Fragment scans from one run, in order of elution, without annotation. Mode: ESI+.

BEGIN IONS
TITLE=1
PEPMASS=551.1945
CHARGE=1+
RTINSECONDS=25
86.0961 3
136.0616 30
152.0564 100
153.0615 3
268.1035 26
284.0981 7
END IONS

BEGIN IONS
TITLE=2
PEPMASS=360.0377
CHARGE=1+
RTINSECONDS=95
86.0964 3
220.0681 3
257.0890 7
264.0582 7
306.0681 7
324.0789 2
360.0374 100
END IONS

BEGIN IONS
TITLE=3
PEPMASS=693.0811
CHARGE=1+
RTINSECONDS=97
357.0371 100
358.0405 19
359.0342 84
360.0375 7
END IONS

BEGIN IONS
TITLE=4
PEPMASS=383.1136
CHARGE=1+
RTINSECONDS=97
70.0650 5
120.0807 5
130.0648 5
151.0724 5
172.0752 5
190.0862 6
213.1240 7
247.0210 8
259.0204 14
271.0211 4
289.0313 79
290.0350 21
291.0280 18
301.0310 100
302.0345 31
303.0282 21
319.0407 41
320.0448 11
321.0392 8
331.0410 4
337.0570 10
338.0562 4
END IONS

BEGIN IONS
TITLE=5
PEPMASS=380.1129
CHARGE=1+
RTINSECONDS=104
72.0805 2
118.0645 3
130.0648 4
148.0757 3
171.1485 2
172.0754 3
178.0424 3
190.0860 7
216.0873 3
245.0235 4
257.0237 13
269.0238 4
281.0233 2
287.0341 77
288.0378 7
299.0341 100
300.0379 9
317.0445 29
318.0501 3
335.0557 10
380.1101 4
END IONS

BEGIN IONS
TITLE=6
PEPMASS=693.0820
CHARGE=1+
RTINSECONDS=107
357.0370 100
358.0396 20
359.0341 88
360.0372 7
END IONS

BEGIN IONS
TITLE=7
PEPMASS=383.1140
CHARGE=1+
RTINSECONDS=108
130.0648 8
184.0751 9
190.0862 7
232.0517 9
245.0245 8
247.0205 12
257.0244 8
259.0210 18
289.0313 81
290.0345 24
291.0278 14
301.0312 100
302.0347 26
303.0284 17
317.0447 20
318.0487 7
319.0412 46
320.0442 10
329.0446 14
330.0475 8
331.0417 18
337.0502 12
END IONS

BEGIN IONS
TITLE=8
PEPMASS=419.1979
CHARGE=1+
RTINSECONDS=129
139.0719 3
148.0614 3
161.0544 6
193.0803 4
205.0805 61
206.0829 2
237.1065 17
249.1066 100
250.1094 6
279.1555 3
419.2003 30
END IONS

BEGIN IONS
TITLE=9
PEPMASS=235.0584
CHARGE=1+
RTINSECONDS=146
161.0957 8
173.0830 4
174.0673 5
175.0749 16
184.0755 8
185.0594 4
188.1064 9
189.0543 44
189.0905 18
190.0948 4
191.0698 6
193.0491 16
193.1380 5
199.0757 4
201.0781 3
216.1015 100
217.0493 69
217.0854 43
217.1050 21
218.0540 4
218.0892 9
235.0576 86
END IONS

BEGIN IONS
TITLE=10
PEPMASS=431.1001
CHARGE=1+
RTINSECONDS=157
183.0324 2
201.0430 4
209.0480 3
235.0264 8
253.0377 100
254.0411 7
271.0483 64
272.0517 5
276.0536 7
294.0641 2
431.1000 44
END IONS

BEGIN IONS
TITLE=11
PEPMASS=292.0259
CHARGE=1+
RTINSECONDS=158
70.9578 4
72.9370 2
130.0649 24
131.0684 3
134.0446 4
142.9787 5
160.9892 3
168.9942 8
199.0051 2
219.0647 3
250.9985 4
269.0101 100
270.0131 7
273.1232 4
287.0205 34
288.0234 2
292.0261 17
END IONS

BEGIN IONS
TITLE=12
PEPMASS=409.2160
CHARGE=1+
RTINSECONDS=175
86.0963 16
151.0725 26
153.0881 19
163.0723 2
165.0881 63
181.0835 2
183.0989 23
195.0987 100
196.1022 5
199.1802 6
227.1247 21
227.1736 3
233.0803 4
271.1511 2
277.0709 3
391.1337 2
409.2175 8
END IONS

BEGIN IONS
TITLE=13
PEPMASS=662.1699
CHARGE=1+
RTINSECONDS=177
219.0646 13
221.0437 7
261.0751 2
263.0545 67
264.0578 5
305.0648 100
306.0682 8
323.0754 53
324.0789 4
340.1018 21
END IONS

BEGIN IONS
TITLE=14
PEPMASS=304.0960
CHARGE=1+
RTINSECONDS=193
113.0595 12
222.0425 3
240.0534 15
258.0644 100
259.0675 6
260.0891 12
276.0748 24
281.0803 10
287.0547 2
END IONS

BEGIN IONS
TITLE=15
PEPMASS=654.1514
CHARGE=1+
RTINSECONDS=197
70.0651 4
84.0809 2
86.0963 3
151.0723 6
153.0879 3
165.0881 5
183.0990 2
195.0984 8
235.0603 2
239.1239 2
286.1046 5
293.1333 3
345.0166 3
345.1662 2
360.0403 4
377.0416 5
378.0499 51
379.0517 5
420.0970 100
421.0999 12
END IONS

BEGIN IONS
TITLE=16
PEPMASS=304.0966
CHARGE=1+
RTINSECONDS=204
69.0334 3
95.0489 3
113.0595 71
123.0437 3
141.0544 2
147.1164 3
151.0387 9
217.0855 7
221.1161 2
222.0423 3
229.0492 8
235.0597 5
240.0533 13
243.0649 3
258.0644 100
259.0675 6
261.0752 23
262.0788 3
263.0696 4
276.0747 24
281.0804 15
287.0549 5
END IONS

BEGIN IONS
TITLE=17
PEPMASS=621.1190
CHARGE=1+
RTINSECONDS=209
257.0779 44
258.0813 3
283.0571 19
299.0520 8
301.0675 100
302.0709 8
325.0310 3
343.0416 12
END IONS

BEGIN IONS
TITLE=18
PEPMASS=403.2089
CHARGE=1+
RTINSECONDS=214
86.0962 6
120.0572 3
123.1166 1
152.0701 1
201.1230 1
245.1509 6
247.1286 1
248.1285 1
263.1613 39
264.1645 3
283.0592 2
287.0543 2
301.0349 1
318.1327 4
337.0691 2
343.1172 2
358.1272 2
367.0801 3
385.0894 1
385.1996 3
386.1216 4
403.2088 100
END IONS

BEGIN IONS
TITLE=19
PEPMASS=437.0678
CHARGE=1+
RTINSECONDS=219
287.0697 9
299.0695 100
300.0729 13
315.0645 11
316.0719 23
317.0789 10
419.2055 3
437.0680 59
END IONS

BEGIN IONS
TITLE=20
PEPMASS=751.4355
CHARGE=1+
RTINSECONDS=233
247.1664 25
248.1697 2
387.2131 100
388.2166 14
END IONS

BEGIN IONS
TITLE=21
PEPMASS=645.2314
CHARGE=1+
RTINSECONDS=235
278.9817 2
334.9952 2
336.0033 15
345.0159 7
350.0548 3
374.0551 4
392.0655 97
393.0684 10
448.1280 100
449.1312 14
END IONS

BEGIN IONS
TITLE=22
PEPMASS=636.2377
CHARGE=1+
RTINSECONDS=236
124.0391 3
138.0912 2
180.1016 5
278.0497 12
362.0707 2
401.0811 2
410.0934 1
415.1336 1
439.1334 14
440.1361 3
442.0840 6
456.1495 5
457.1440 60
458.1462 9
472.1306 2
579.1676 1
636.2377 100
END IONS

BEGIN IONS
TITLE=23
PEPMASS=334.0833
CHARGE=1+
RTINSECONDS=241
105.0333 2
158.9736 8
168.1016 6
176.9841 4
177.0906 3
234.1484 3
252.0302 7
270.0418 61
271.0444 4
288.0523 62
289.0530 5
293.0576 100
294.0604 9
311.0681 19
334.0847 16
END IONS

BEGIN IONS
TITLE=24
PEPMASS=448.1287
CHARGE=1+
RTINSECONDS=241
81.0334 5
86.0963 4
102.0548 4
105.0698 5
152.0339 4
161.1322 5
170.0445 4
180.1015 5
188.0551 7
278.9819 4
315.1554 4
336.0027 25
336.0509 5
345.0161 10
350.0548 5
374.0556 6
386.1952 4
392.0657 100
393.0686 14
430.2216 12
431.1225 9
448.1285 56
END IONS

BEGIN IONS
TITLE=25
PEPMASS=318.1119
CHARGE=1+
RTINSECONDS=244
150.0910 3
179.1062 2
229.0741 2
236.0582 4
254.0693 13
272.0801 100
273.0836 6
277.0848 3
290.0906 28
295.0958 13
END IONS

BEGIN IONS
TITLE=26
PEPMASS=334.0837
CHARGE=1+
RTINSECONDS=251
84.0442 3
152.0338 6
153.0374 4
158.9736 8
163.1479 6
164.1512 9
170.0444 3
176.9842 4
188.0551 10
189.0585 6
252.0302 7
270.0418 62
271.0445 5
272.0914 8
288.0522 64
289.0549 5
293.0576 100
294.0605 10
305.1935 11
311.0682 21
317.1366 3
334.0834 17
END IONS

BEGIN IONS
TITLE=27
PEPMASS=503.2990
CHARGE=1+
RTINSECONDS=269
95.0490 9
123.0801 9
189.1272 15
189.1632 8
217.1582 15
293.1893 13
311.1997 82
312.2033 11
329.2103 51
337.2153 14
339.1945 9
357.2051 50
389.2466 16
407.2570 61
408.2603 10
425.2675 100
426.2709 16
443.2782 17
467.2788 10
485.2887 45
486.2931 8
503.2951 77
END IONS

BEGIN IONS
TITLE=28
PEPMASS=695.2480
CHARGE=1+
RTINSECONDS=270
235.0409 14
253.0515 7
267.0309 81
268.0340 6
276.0674 4
311.0710 3
329.0826 18
339.0666 3
343.0620 5
356.0695 8
357.0768 18
358.0801 2
374.0804 7
375.0878 89
376.0911 11
393.0985 100
394.1016 12
416.1144 14
514.1277 7
515.1325 7
555.2018 6
695.2482 81
END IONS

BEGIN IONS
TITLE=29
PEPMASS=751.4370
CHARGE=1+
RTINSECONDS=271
247.1664 31
248.1700 3
387.2131 100
388.2166 13
END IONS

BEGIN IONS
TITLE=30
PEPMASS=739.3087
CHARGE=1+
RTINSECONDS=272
243.0827 15
251.0360 21
259.0775 19
261.0930 10
267.0310 43
293.0829 100
294.0860 10
329.0825 8
357.0769 8
362.1170 72
363.1206 8
375.0879 38
383.1298 15
393.0986 37
401.1399 37
416.1147 9
419.1476 73
420.1502 10
442.1665 14
542.2322 41
543.2365 8
739.3116 76
END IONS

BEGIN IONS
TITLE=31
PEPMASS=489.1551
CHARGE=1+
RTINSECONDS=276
278.9818 3
334.9947 4
336.0032 21
345.0157 10
350.0549 4
374.0552 6
391.0572 4
392.0654 100
393.0681 11
419.0894 2
448.1279 77
449.1311 11
489.1549 2
END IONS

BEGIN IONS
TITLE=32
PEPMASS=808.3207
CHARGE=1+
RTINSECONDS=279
108.0932 5
121.1010 22
202.1347 6
228.0592 14
230.0747 9
274.0645 9
307.0129 19
335.0078 11
351.0749 8
363.0752 6
368.1054 5
370.1219 5
391.0703 41
392.0723 22
396.1000 9
398.1401 6
414.1113 26
432.0963 4
448.1277 7
471.1690 13
611.2155 100
612.2188 23
END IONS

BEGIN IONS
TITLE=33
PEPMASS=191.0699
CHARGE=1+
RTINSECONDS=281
174.0546 24
191.0699 100
END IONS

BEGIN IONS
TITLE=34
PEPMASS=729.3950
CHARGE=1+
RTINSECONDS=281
163.0363 8
229.1564 6
243.1351 14
369.2028 32
370.2056 5
383.1819 100
384.1853 14
END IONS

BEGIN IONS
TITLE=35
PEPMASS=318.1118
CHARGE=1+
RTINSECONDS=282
95.0854 2
119.0855 3
133.1011 3
147.0915 3
161.0960 5
179.1065 9
229.0749 2
236.0578 4
254.0694 12
255.1372 3
257.0804 22
258.0838 7
272.0803 100
273.0837 7
277.0856 6
283.1330 3
287.0183 19
290.0907 27
295.0960 25
305.0286 4
313.1069 3
318.1134 3
END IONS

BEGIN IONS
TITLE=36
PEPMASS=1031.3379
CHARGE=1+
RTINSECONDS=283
190.9761 4
208.0025 9
232.9864 15
273.0176 8
293.0074 12
300.0284 6
311.0177 3
333.0384 9
360.0493 15
420.0703 47
421.0735 3
460.1015 12
547.1337 100
548.1371 10
588.1597 6
END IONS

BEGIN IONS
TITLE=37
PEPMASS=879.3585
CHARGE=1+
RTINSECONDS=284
178.0836 2
336.0032 12
345.0159 5
345.1778 7
374.0543 4
387.1875 15
388.1885 4
392.0655 90
393.0684 10
402.0860 9
403.0919 3
419.1741 4
434.1144 3
448.1281 100
449.1311 14
467.1378 4
489.1544 2
513.2822 3
514.2861 4
638.2250 2
664.2424 4
682.2508 5
END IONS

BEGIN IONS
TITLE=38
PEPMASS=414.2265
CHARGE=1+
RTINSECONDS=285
58.0653 71
126.0184 66
152.0340 53
159.1166 43
170.0444 36
171.1166 37
173.1322 46
186.0394 59
188.0551 93
196.0966 53
199.1473 37
208.0965 54
217.1583 42
225.1634 42
227.1790 89
243.1741 69
312.1699 47
342.2059 38
368.2214 84
386.2321 42
396.2167 44
414.2317 100
END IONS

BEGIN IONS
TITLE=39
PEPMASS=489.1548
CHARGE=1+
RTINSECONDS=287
278.9818 4
334.9950 3
336.0031 21
345.0157 10
350.0547 4
374.0549 6
391.0570 4
392.0653 100
393.0680 12
448.1277 76
449.1309 11
END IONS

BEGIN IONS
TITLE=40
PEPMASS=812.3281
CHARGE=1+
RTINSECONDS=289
322.0595 4
335.0016 3
336.0035 15
345.0158 6
350.0551 17
374.0550 5
391.0710 6
392.0657 100
393.0691 13
416.1264 4
417.1311 4
419.1281 9
448.1281 96
449.1313 15
474.1881 3
517.1494 18
518.1521 3
573.2119 63
574.2150 14
613.2307 3
614.2347 8
615.2414 7
END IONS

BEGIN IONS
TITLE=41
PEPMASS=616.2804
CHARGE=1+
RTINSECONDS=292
258.1700 2
336.0031 3
362.1042 3
363.1118 3
392.0662 13
393.0685 16
394.0710 6
419.1750 100
420.1779 12
448.1282 7
449.1312 16
450.1329 7
END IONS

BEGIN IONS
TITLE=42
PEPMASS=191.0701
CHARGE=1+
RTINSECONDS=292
174.0547 16
191.0700 100
END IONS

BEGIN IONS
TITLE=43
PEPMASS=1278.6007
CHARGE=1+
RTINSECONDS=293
332.0809 4
336.0033 9
392.0655 87
393.0682 7
394.0443 7
425.1272 7
448.1283 100
449.1324 10
469.1535 14
534.1897 6
549.2284 4
561.2113 7
576.2267 15
589.1982 4
604.2216 26
605.2252 4
622.2315 44
623.2353 8
648.2473 3
666.2582 48
667.2612 8
863.3616 3
END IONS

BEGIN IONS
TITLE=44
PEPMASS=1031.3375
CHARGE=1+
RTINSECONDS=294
190.9761 4
208.0026 8
232.9865 15
273.0177 6
293.0075 11
300.0285 5
311.0178 3
333.0386 8
360.0495 14
420.0704 44
421.0735 3
460.1017 9
547.1340 100
548.1373 10
588.1599 4
END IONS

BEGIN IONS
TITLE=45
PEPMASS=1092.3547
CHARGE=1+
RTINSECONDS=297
278.9817 2
334.9946 2
336.0031 16
345.0157 6
350.0548 3
374.0552 4
392.0654 92
393.0681 9
448.1278 100
449.1309 12
END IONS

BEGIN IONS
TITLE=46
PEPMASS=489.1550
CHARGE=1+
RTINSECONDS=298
278.9818 3
334.9948 3
336.0031 20
345.0158 9
350.0547 4
374.0549 6
391.0577 3
392.0654 100
393.0682 11
448.1278 81
449.1309 10
END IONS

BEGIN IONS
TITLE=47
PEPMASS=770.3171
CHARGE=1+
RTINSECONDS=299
322.0603 16
336.0032 12
345.0156 4
350.0551 51
351.0579 6
364.1874 5
368.0659 7
391.0844 7
392.0656 80
393.0684 14
407.1252 6
419.1263 40
420.1297 6
437.1360 6
448.1281 65
449.1310 14
460.1518 6
499.1389 3
517.1496 49
518.1523 9
573.2120 100
574.2147 22
END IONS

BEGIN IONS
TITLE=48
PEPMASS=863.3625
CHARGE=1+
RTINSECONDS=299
332.0809 4
336.0034 13
345.0159 5
350.0548 4
374.0553 4
392.0656 100
393.0683 10
394.0437 6
425.1275 6
448.1284 92
449.1323 12
469.1537 14
534.1892 4
549.2291 3
561.2108 4
576.2270 10
604.2219 16
605.2258 3
622.2318 17
623.2360 4
666.2584 18
667.2625 4
END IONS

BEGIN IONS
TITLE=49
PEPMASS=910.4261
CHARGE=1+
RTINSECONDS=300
326.0673 3
336.0031 10
345.0159 4
374.0562 3
390.0702 2
392.0656 76
393.0684 13
419.1736 2
438.2242 6
446.1323 3
448.1281 100
449.1312 21
450.1320 3
496.2288 2
538.2251 2
639.2836 5
652.2923 2
677.2983 3
695.3099 5
713.3198 16
714.3218 4
END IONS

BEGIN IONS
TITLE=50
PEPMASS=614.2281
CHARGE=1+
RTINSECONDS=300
86.0964 2
177.0880 2
207.0986 3
278.9817 2
334.9950 3
336.0034 17
345.0158 7
350.0559 3
374.0557 4
391.0600 4
392.0657 100
393.0691 11
419.0899 2
448.1282 95
449.1308 15
489.1536 3
END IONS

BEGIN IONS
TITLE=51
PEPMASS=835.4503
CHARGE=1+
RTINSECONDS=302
192.0264 16
269.1872 5
355.1625 2
392.0658 2
394.1981 3
402.2031 11
418.2481 2
419.1746 91
419.2372 6
420.2180 100
421.2200 15
438.2239 19
439.2278 4
448.1283 2
END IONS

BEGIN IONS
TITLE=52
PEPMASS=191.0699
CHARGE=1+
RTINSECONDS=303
174.0546 13
191.0699 100
END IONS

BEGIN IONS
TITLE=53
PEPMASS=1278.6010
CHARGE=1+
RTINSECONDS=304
332.0805 4
336.0030 9
345.0163 3
392.0653 88
393.0681 7
394.0437 6
425.1269 8
448.1281 100
449.1326 9
469.1532 15
534.1893 5
549.2295 4
561.2105 6
576.2264 14
589.1973 3
604.2214 20
605.2254 3
622.2311 39
623.2353 7
666.2578 54
667.2607 9
863.3615 4
END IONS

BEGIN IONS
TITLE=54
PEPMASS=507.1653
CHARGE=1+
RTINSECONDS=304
95.0854 2
278.9819 3
334.9955 3
336.0032 16
345.0159 8
350.0545 3
374.0554 5
391.0572 3
392.0656 100
393.0685 10
448.1281 99
449.1312 13
489.1569 3
END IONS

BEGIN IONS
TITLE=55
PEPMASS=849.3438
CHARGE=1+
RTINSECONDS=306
334.1404 4
336.0026 4
345.0163 4
360.0388 4
378.0497 77
379.0525 8
392.0654 18
425.1260 5
434.1124 100
434.1917 19
435.1162 11
438.2238 9
448.1303 8
469.1535 13
562.2120 6
576.2271 5
590.2056 9
604.2220 8
608.2170 8
622.2308 7
652.2424 10
666.2584 9
END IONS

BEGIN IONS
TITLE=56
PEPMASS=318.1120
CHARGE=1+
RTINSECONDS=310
81.0697 2
95.0854 2
123.0439 4
149.1323 3
188.0555 3
229.0743 3
236.0580 4
254.0692 13
272.0801 100
273.0834 6
277.0852 6
278.0508 2
290.0907 27
295.0958 28
313.1066 3
318.1126 6
END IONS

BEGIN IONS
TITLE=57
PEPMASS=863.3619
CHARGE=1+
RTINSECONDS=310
332.0799 4
336.0031 14
345.0159 5
350.0548 4
374.0553 4
392.0654 100
393.0683 18
394.0392 5
425.1272 6
448.1283 100
449.1315 23
469.1534 13
534.1894 4
561.2105 4
576.2263 10
604.2216 17
605.2258 4
621.2183 3
622.2310 19
623.2354 4
666.2579 18
667.2599 4
END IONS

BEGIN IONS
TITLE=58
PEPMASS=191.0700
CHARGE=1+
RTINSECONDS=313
174.0547 13
191.0699 100
END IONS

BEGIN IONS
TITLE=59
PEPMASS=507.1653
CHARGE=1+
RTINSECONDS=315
95.0853 2
111.0440 2
156.1014 2
334.9955 3
336.0031 16
345.0157 7
350.0554 3
374.0552 5
380.1309 4
391.0569 3
392.0655 100
393.0684 11
448.1281 93
449.1311 13
489.1557 3
END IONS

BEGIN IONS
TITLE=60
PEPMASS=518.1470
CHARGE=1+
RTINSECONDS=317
184.0731 11
186.0581 3
273.0753 94
274.0787 7
297.0752 4
315.0857 100
316.0888 9
END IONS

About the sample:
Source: Alternaria
Mass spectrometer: Q Exactive
Material: fungal culture extract
Extract: ethyl acetate
Time: 3 weeks
Method: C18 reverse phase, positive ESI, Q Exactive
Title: Chemical and Genetic Fungal Diversity
